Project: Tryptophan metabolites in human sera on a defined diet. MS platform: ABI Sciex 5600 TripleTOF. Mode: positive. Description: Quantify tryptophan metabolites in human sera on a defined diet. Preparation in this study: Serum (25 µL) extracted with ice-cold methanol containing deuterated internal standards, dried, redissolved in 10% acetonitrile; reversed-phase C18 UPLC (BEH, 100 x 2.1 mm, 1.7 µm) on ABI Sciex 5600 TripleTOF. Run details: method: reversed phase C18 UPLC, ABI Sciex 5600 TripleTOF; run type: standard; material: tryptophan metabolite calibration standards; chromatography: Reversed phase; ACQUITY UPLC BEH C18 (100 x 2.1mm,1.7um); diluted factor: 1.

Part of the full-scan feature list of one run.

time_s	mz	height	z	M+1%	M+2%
531	153.143	1.8e2	-	-	-
531	371.149	1.7e2	-	-	-
531	153.107	1.6e2	-	-	-
531	108.054	1.5e2	-	-	-
531	183.120	1.5e2	-	-	-
531	195.969	1.4e2	-	-	-
531	145.049	1.2e2	-	-	-
531	219.925	1.1e2	-	-	-
531	120.093	1.1e2	-	-	-
531	135.058	1.1e2	-	-	-
531	145.000	1.0e2	-	-	-
531	86.067	1.0e2	-	-	-
531	163.093	1.0e2	-	-	-
531	155.986	1.0e2	-	-	-
531	258.131	1.0e2	-	-	-
531	121.040	9.6e1	-	-	-
531	132.016	9.3e1	-	-	-
531	195.122	9.1e1	-	-	-
531	193.105	8.6e1	-	-	-
531	113.044	7.9e1	-	-	-
531	267.154	6.1e1	-	-	-
531	70.069	4.7e1	-	-	-
531	70.500	4.2e1	-	-	-
531	76.937	3.3e1	-	-	-
536	150.092	6.0e1	-	-	-
536	86.948	5.2e1	-	-	-
538	132.115	5.4e1	-	-	-
541	199.117	2.2e2	-	-	-
541	102.962	1.8e2	-	-	-
541	196.908	1.8e2	-	-	-
541	191.124	1.5e2	-	-	-
541	148.091	1.4e2	-	-	-
541	201.031	1.2e2	-	-	-
541	133.114	8.3e1	-	-	-
541	257.278	6.9e1	-	-	-
541	88.083	6.7e1	-	-	-
543	116.937	9.3e1	-	-	-
543	67.033	8.9e1	-	-	-
545	141.082	1.3e2	-	-	-
545	200.188	1.2e2	-	-	-
545	143.097	7.4e1	-	-	-
547	151.127	1.4e2	-	-	-
547	123.093	1.3e2	-	-	-
547	135.958	1.3e2	-	-	-
547	392.337	1.1e2	-	-	-
547	241.132	9.3e1	-	-	-
547	293.172	7.0e1	-	-	-
547	145.063	6.4e1	-	-	-
547	172.116	6.1e1	-	-	-
547	465.504	5.9e1	-	-	-
547	185.946	5.5e1	-	-	-
550	295.188	2.2e2	-	-	-
550	155.018	2.0e2	-	-	-
550	107.094	1.8e2	-	-	-
550	160.980	1.3e2	-	-	-
550	104.080	9.3e1	-	-	-
550	158.019	8.6e1	-	-	-
552	271.295	1.4e2	-	-	-
552	300.183	1.3e2	-	-	-
552	100.941	1.3e2	-	-	-
552	128.084	1.3e2	-	-	-
552	201.099	1.2e2	-	-	-
552	178.142	1.1e2	-	-	-
552	179.091	1.0e2	-	-	-
552	215.996	9.5e1	-	-	-
552	223.119	9.1e1	-	-	-
552	239.265	9.0e1	-	-	-
552	311.185	8.2e1	-	-	-
552	135.130	8.0e1	-	-	-
552	163.129	7.8e1	-	-	-
552	259.921	7.5e1	-	-	-
552	130.098	7.3e1	-	-	-
552	233.140	7.1e1	-	-	-
552	199.193	7.0e1	-	-	-
552	168.121	6.8e1	-	-	-
552	181.142	6.4e1	-	-	-
552	148.949	6.2e1	-	-	-
552	156.905	5.5e1	-	-	-
552	111.127	5.2e1	-	-	-
554	209.103	1.0e2	-	-	-
554	170.115	9.7e1	-	-	-
554	195.970	6.5e1	-	-	-
554	210.136	6.1e1	-	-	-
554	105.963	5.3e1	-	-	-
557	116.983	1.1e2	-	-	-
557	158.134	8.3e1	-	-	-
557	253.171	8.2e1	-	-	-
557	138.068	6.4e1	-	-	-
559	275.919	1.8e2	-	-	-
559	171.098	1.6e2	-	-	-
559	102.020	1.4e2	-	-	-
559	137.078	1.4e2	-	-	-
559	188.077	1.3e2	-	-	-
559	403.146	1.3e2	-	-	-
559	111.971	1.1e2	-	-	-
559	212.905	1.1e2	-	-	-
559	144.997	1.0e2	-	-	-
559	144.010	1.0e2	-	-	-
559	98.068	8.7e1	-	-	-
559	93.077	6.9e1	-	-	-
559	157.114	6.8e1	-	-	-
561	181.104	1.2e2	-	-	-
561	209.142	1.0e2	-	-	-
561	235.123	9.3e1	-	-	-
561	140.986	8.1e1	-	-	-
561	160.976	8.0e1	-	-	-
561	72.086	5.5e1	-	-	-
561	118.974	5.5e1	-	-	-
564	175.996	2.2e2	-	-	-
564	234.009	2.0e2	-	-	-
564	157.101	2.0e2	-	-	-
564	234.118	1.9e2	-	-	-
564	110.070	1.8e2	-	-	-
564	261.161	1.6e2	-	-	-
564	112.088	1.5e2	-	-	-
564	274.117	1.5e2	-	-	-
564	209.963	1.5e2	-	-	-
564	143.949	1.2e2	-	-	-
564	191.126	1.2e2	-	-	-
564	149.074	1.1e2	-	-	-
564	147.060	1.1e2	-	-	-
564	183.097	1.1e2	-	-	-
564	218.890	9.9e1	-	-	-
564	119.967	9.2e1	-	-	-
564	86.948	8.3e1	-	-	-
564	109.088	5.3e1	-	-	-
564	174.215	4.4e1	-	-	-
566	56.053	1.8e2	-	-	-
566	85.001	1.3e2	-	-	-
566	61.011	1.2e2	-	-	-
566	100.084	1.1e2	-	-	-
566	183.094	8.8e1	-	-	-
566	251.156	8.3e1	-	-	-
566	59.053	8.1e1	-	-	-
566	197.937	7.7e1	-	-	-
566	141.998	6.5e1	-	-	-
566	86.104	5.7e1	-	-	-
566	91.018	5.6e1	-	-	-
566	100.121	5.5e1	-	-	-
566	270.144	5.5e1	-	-	-
566	223.195	5.0e1	-	-	-
566	125.073	3.9e1	-	-	-
566	105.043	3.8e1	-	-	-
566	88.083	3.3e1	-	-	-
568	183.157	1.7e2	-	-	-
568	241.279	1.5e2	-	-	-
568	113.116	1.1e2	-	-	-
568	109.075	1.0e2	-	-	-
568	114.066	9.3e1	-	-	-
568	246.890	7.4e1	-	-	-
568	132.115	6.2e1	-	-	-
568	200.114	5.1e1	-	-	-
570	225.984	1.5e2	-	-	-
570	182.981	1.5e2	-	-	-
570	139.089	1.1e2	-	-	-
570	225.138	7.8e1	-	-	-
570	81.076	6.6e1	-	-	-
570	124.051	6.4e1	-	-	-
570	56.015	6.1e1	-	-	-
570	52.021	5.3e1	-	-	-
570	137.977	5.1e1	-	-	-
570	80.003	4.3e1	-	-	-
573	353.360	2.3e2	-	-	-
573	268.135	2.3e2	-	-	-
573	203.076	2.1e2	-	-	-
573	129.981	1.9e2	-	-	-
573	155.098	1.8e2	-	-	-
573	196.935	1.7e2	-	-	-
573	91.512	1.6e2	-	-	-
573	333.108	1.6e2	-	-	-
573	181.950	1.5e2	-	-	-
573	155.123	1.4e2	-	-	-
573	120.092	1.3e2	-	-	-
573	218.893	1.3e2	-	-	-
573	151.090	1.2e2	-	-	-
573	167.125	1.1e2	-	-	-
573	184.907	1.1e2	-	-	-
573	132.016	1.1e2	-	-	-
573	143.050	1.0e2	-	-	-
573	86.068	9.6e1	-	-	-
573	121.077	9.5e1	-	-	-
573	158.097	9.5e1	-	-	-
573	135.129	9.4e1	-	-	-
573	116.081	9.3e1	-	-	-
573	185.005	8.9e1	-	-	-
573	207.972	7.8e1	-	-	-
573	267.152	7.1e1	-	-	-
573	80.947	3.9e1	-	-	-
577	249.136	9.2e1	-	-	-
577	134.085	8.0e1	-	-	-
577	99.088	4.7e1	-	-	-
584	219.196	1.4e2	-	-	-
584	112.089	6.3e1	-	-	-
584	229.169	4.0e1	-	-	-
587	313.183	1.2e2	-	-	-
587	144.080	9.7e1	-	-	-
587	154.104	7.6e1	-	-	-
587	169.114	7.4e1	-	-	-
587	245.924	5.7e1	-	-	-
587	246.889	5.4e1	-	-	-
587	95.057	3.2e1	-	-	-
589	165.082	9.3e1	-	-	-
589	129.082	7.0e1	-	-	-
589	197.141	6.3e1	-	-	-
589	175.131	5.7e1	-	-	-
589	144.973	5.4e1	-	-	-
589	123.090	5.2e1	-	-	-
589	162.072	3.1e1	-	-	-
593	165.108	7.4e1	-	-	-
598	195.141	1.6e2	-	-	-
598	291.190	8.9e1	-	-	-
598	96.669	5.4e1	-	-	-
600	391.337	1.7e2	-	-	-
600	227.160	1.5e2	-	-	-
600	225.137	1.3e2	-	-	-
600	156.122	1.1e2	-	-	-
600	217.885	9.8e1	-	-	-
600	156.906	6.9e1	-	-	-
600	157.139	6.8e1	-	-	-
603	249.140	8.9e1	-	-	-
605	153.144	1.1e2	-	-	-
605	199.117	1.1e2	-	-	-
605	214.920	1.0e2	-	-	-
605	143.096	7.9e1	-	-	-
605	125.117	7.6e1	-	-	-
605	127.975	6.0e1	-	-	-
605	64.002	4.2e1	-	-	-
607	75.049	5.9e1	-	-	-
610	221.179	2.0e2	-	-	-
610	195.139	2.0e2	-	-	-
610	341.138	1.6e2	-	-	-
610	155.099	1.2e2	-	-	-
610	93.077	1.2e2	-	-	-
610	217.184	1.1e2	-	-	-
610	155.988	1.1e2	-	-	-
610	167.124	1.1e2	-	-	-
610	327.120	1.0e2	-	-	-
610	158.132	9.5e1	-	-	-
610	168.084	8.7e1	-	-	-
610	161.111	6.9e1	-	-	-
610	200.113	6.9e1	-	-	-
612	129.983	1.4e2	-	-	-
612	262.889	1.3e2	-	-	-
612	234.010	1.3e2	-	-	-
612	61.012	1.3e2	-	-	-
612	191.956	1.2e2	-	-	-
612	184.904	9.9e1	-	-	-
612	234.117	9.3e1	-	-	-
612	141.995	7.9e1	-	-	-
612	86.948	7.3e1	-	-	-
612	174.002	6.4e1	-	-	-
612	268.137	6.4e1	-	-	-
612	209.140	6.3e1	-	-	-
612	81.076	6.1e1	-	-	-
612	96.051	5.9e1	-	-	-
612	133.042	5.8e1	-	-	-
612	83.093	4.2e1	-	-	-
614	128.982	2.3e2	-	-	-
614	110.970	1.9e2	-	-	-
614	119.967	1.9e2	-	-	-
614	275.923	1.9e2	-	-	-
614	135.958	1.6e2	-	-	-
614	131.963	1.6e2	-	-	-
614	110.018	1.5e2	-	-	-
614	137.979	1.5e2	-	-	-
614	154.108	1.4e2	-	-	-
614	169.104	1.4e2	-	-	-
614	127.051	1.4e2	-	-	-
614	115.951	1.4e2	-	-	-
614	138.001	1.3e2	-	-	-
614	129.081	1.3e2	-	-	-
614	235.160	1.1e2	-	-	-
614	100.941	9.8e1	-	-	-
614	140.976	9.7e1	-	-	-
614	147.058	9.2e1	-	-	-
614	203.075	8.5e1	-	-	-
614	158.097	7.5e1	-	-	-
614	176.992	7.2e1	-	-	-
614	159.060	6.9e1	-	-	-
614	371.152	5.8e1	-	-	-
614	169.115	3.8e1	-	-	-
616	125.976	1.7e2	-	-	-
616	87.948	1.7e2	-	-	-
616	139.125	1.6e2	-	-	-
616	155.019	1.5e2	-	-	-
616	196.908	1.5e2	-	-	-
616	67.033	1.2e2	-	-	-
616	52.021	1.0e2	-	-	-
616	219.922	8.6e1	-	-	-
616	126.067	7.7e1	-	-	-
616	108.971	7.5e1	-	-	-
616	293.891	6.5e1	-	-	-
616	192.159	6.2e1	-	-	-
616	56.014	5.6e1	-	-	-
616	230.920	5.5e1	-	-	-
616	197.935	5.1e1	-	-	-
616	55.045	4.4e1	-	-	-
616	88.082	3.9e1	-	-	-
619	56.968	2.4e2	-	-	-
619	171.016	2.2e2	-	-	-
619	220.206	2.2e2	-	-	-
619	161.028	2.1e2	-	-	-
619	313.182	2.1e2	-	-	-
619	125.997	1.9e2	-	-	-
619	107.095	1.9e2	-	-	-
619	277.174	1.9e2	-	-	-
619	84.051	1.8e2	-	-	-
619	241.134	1.8e2	-	-	-
619	132.016	1.7e2	-	-	-
619	146.074	1.7e2	-	-	-
619	53.847	1.6e2	-	-	-
619	181.141	1.6e2	-	-	-
619	166.104	1.5e2	-	-	-
619	144.116	1.4e2	-	-	-
619	153.108	1.3e2	-	-	-
619	120.091	1.2e2	-	-	-
619	115.101	1.2e2	-	-	-
619	112.085	1.2e2	-	-	-
619	107.960	1.2e2	-	-	-
619	241.912	1.1e2	-	-	-
619	157.136	1.1e2	-	-	-
619	212.902	1.0e2	-	-	-
619	169.139	1.0e2	-	-	-
619	135.058	9.9e1	-	-	-
619	81.943	9.1e1	-	-	-
619	149.076	8.7e1	-	-	-
619	102.137	8.6e1	-	-	-
619	134.083	8.3e1	-	-	-
619	115.086	6.9e1	-	-	-
619	185.944	5.8e1	-	-	-
619	267.189	5.5e1	-	-	-
621	144.996	6.9e1	-	-	-
621	81.059	4.6e1	-	-	-
621	91.018	4.5e1	-	-	-
623	167.087	1.4e2	-	-	-
623	164.161	8.1e1	-	-	-
623	101.069	7.7e1	-	-	-
623	128.093	3.7e1	-	-	-
626	214.204	2.3e2	-	-	-
626	253.210	1.3e2	-	-	-
626	127.973	1.1e2	-	-	-
626	193.108	1.0e2	-	-	-
626	371.361	1.0e2	-	-	-
626	197.176	8.2e1	-	-	-
626	301.183	7.4e1	-	-	-
626	237.176	6.8e1	-	-	-
626	123.128	6.7e1	-	-	-
626	87.051	5.3e1	-	-	-
626	77.946	4.4e1	-	-	-
628	158.017	1.7e2	-	-	-
628	163.128	1.3e2	-	-	-
630	273.202	1.3e2	-	-	-
630	275.195	8.1e1	-	-	-
630	200.097	8.1e1	-	-	-
630	155.988	6.0e1	-	-	-
630	91.021	5.7e1	-	-	-
633	110.069	1.5e2	-	-	-
633	113.117	1.2e2	-	-	-
633	162.014	1.1e2	-	-	-
633	98.992	7.7e1	-	-	-
633	167.126	7.0e1	-	-	-
633	146.946	6.3e1	-	-	-
635	220.137	2.3e2	-	-	-
635	241.281	2.0e2	-	-	-
635	217.886	1.3e2	-	-	-
635	116.980	1.2e2	-	-	-
635	223.158	1.1e2	-	-	-
635	195.124	1.1e2	-	-	-
635	283.211	9.0e1	-	-	-
635	111.091	8.1e1	-	-	-
635	127.986	7.9e1	-	-	-
635	211.162	7.8e1	-	-	-
635	135.939	6.7e1	-	-	-
635	228.222	6.6e1	-	-	-
635	245.885	6.5e1	-	-	-
635	161.112	6.3e1	-	-	-
635	137.145	6.2e1	-	-	-
635	151.938	6.1e1	-	-	-
635	257.277	6.0e1	-	-	-
635	223.933	5.9e1	-	-	-
635	163.957	5.3e1	-	-	-
635	102.022	4.6e1	-	-	-
635	85.035	4.5e1	-	-	-
637	234.120	1.6e2	-	-	-
637	163.093	1.5e2	-	-	-
637	199.121	1.3e2	-	-	-
637	218.892	1.3e2	-	-	-
637	84.952	1.2e2	-	-	-
637	148.949	1.1e2	-	-	-
637	125.106	8.9e1	-	-	-
637	119.098	6.3e1	-	-	-
639	261.176	1.2e2	-	-	-
639	183.097	9.0e1	-	-	-
639	245.110	6.3e1	-	-	-
639	98.068	6.2e1	-	-	-
639	159.061	5.9e1	-	-	-
639	97.073	4.7e1	-	-	-
642	309.243	1.9e2	-	-	-
642	105.963	1.1e2	-	-	-
642	115.086	1.1e2	-	-	-
